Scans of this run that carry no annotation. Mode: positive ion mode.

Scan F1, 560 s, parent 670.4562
0-5%: [184.075]
5-20%: [622.034 667.403]
20-100%: [670.456]

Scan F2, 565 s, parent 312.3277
5-20%: [88.078]
20-100%: [312.328]

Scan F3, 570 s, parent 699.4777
0-5%: [339.281]
5-20%: [184.072]
20-100%: [699.478]

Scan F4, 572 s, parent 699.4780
5-20%: [184.072]
20-100%: [699.478]

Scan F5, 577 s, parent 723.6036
0-5%: [185.079 720.572]
20-100%: [184.075 723.602]

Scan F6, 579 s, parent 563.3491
0-5%: [125.024 474.473 493.486]
5-20%: [121.029 167.035 179.037 196.066 197.045 232.084 252.268 265.271 283.280 310.311 492.479 561.325]
20-100%: [264.270 274.093 282.281]

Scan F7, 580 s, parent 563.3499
5-20%: [121.030 167.036 197.045 252.268 256.082 275.093 283.284 292.107 310.313 327.341 492.480 493.479 561.330 561.398]
20-100%: [264.270 265.272 274.092 282.280]

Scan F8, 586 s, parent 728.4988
0-5%: [185.076 340.299 419.914 726.516]
5-20%: [337.102 339.291]
20-100%: [184.075 728.498]

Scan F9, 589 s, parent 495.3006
0-5%: [493.222]
20-100%: [495.301]

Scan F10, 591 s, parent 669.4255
0-5%: [646.933]
5-20%: [184.075 311.303 622.032 646.430 647.435 667.454]
20-100%: [667.406 669.431]

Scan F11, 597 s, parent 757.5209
0-5%: [185.075 339.292 369.343]
5-20%: [755.456]
20-100%: [184.074 757.519]

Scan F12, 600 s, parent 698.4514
0-5%: [514.460 561.524 675.454 676.449 695.434]
5-20%: [184.074 339.290 675.954 695.486 696.488]
20-100%: [698.451]

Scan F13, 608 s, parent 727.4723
0-5%: [87.047 265.257 338.277 340.296 392.293 533.336 587.535 704.465 704.972 705.473 708.461 725.448 725.476]
5-20%: [184.072 337.275 339.291 583.470]
20-100%: [727.473]

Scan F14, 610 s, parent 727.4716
0-5%: [87.046 109.105 200.121 247.251 265.256 304.155 307.302 340.296 392.299 587.542 704.470 704.964 725.473]
5-20%: [184.075 338.281 339.292]
20-100%: [337.275 727.473]

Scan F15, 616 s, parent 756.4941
0-5%: [124.996 185.078 200.123 339.291 733.489 733.986 753.516 754.532]
5-20%: [369.336]
20-100%: [184.074 756.492]

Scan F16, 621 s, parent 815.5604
0-5%: [673.516]
5-20%: [185.078]
20-100%: [184.074 815.560]

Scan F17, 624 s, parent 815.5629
0-5%: [674.524]
5-20%: [185.078 673.522]
20-100%: [184.074 815.563]

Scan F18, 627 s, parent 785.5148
0-5%: [185.077]
20-100%: [184.075 785.514]

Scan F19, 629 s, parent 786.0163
5-20%: [185.077]
20-100%: [184.075 786.015]

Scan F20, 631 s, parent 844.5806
0-5%: [157.102 389.251 448.295 505.343 621.429 662.590 663.574 679.497 700.539 737.504 782.475 786.576 787.592 842.582]
20-100%: [184.075 844.583]

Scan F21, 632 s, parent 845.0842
0-5%: [117.090 175.129 185.079 389.249 447.296 505.340 563.380 662.590 663.594 664.584 737.507 786.571 787.579 843.511]
5-20%: [843.575]
20-100%: [184.075 845.084]

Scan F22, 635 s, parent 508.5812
0-5%: [508.494]
5-20%: [507.327]
20-100%: [508.584]

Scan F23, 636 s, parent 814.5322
0-5%: [185.080 649.405 673.524]
20-100%: [184.075 814.536]

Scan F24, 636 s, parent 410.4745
0-5%: [125.002 264.271]
20-100%: [184.075 410.474]

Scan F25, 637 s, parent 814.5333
0-5%: [87.045 185.079 417.241 673.533 791.527 792.037 792.533]
20-100%: [184.075 814.535]

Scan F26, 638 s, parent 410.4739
0-5%: [125.002 186.230]
20-100%: [184.076 410.474]

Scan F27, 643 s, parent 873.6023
0-5%: [117.092 157.103 389.253 705.512]
5-20%: [184.074]
20-100%: [873.602]

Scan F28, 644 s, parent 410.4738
0-5%: [242.289]
5-20%: [184.076]
20-100%: [410.477]

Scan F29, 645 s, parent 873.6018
0-5%: [117.092 389.250 447.293 505.340 563.380 621.415 679.461 693.482 737.498 817.480 843.554]
5-20%: [184.074]
20-100%: [873.602]

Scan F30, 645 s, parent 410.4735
0-5%: [186.222]
5-20%: [184.074]
20-100%: [410.473]

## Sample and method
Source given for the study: food metagenome
Instrument: maXis
Study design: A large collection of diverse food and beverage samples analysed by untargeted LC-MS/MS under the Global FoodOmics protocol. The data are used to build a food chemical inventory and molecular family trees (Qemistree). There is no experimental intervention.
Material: large herring 21
Method: dilution 5x
Dataset: GFOP - subsets - Qemistree
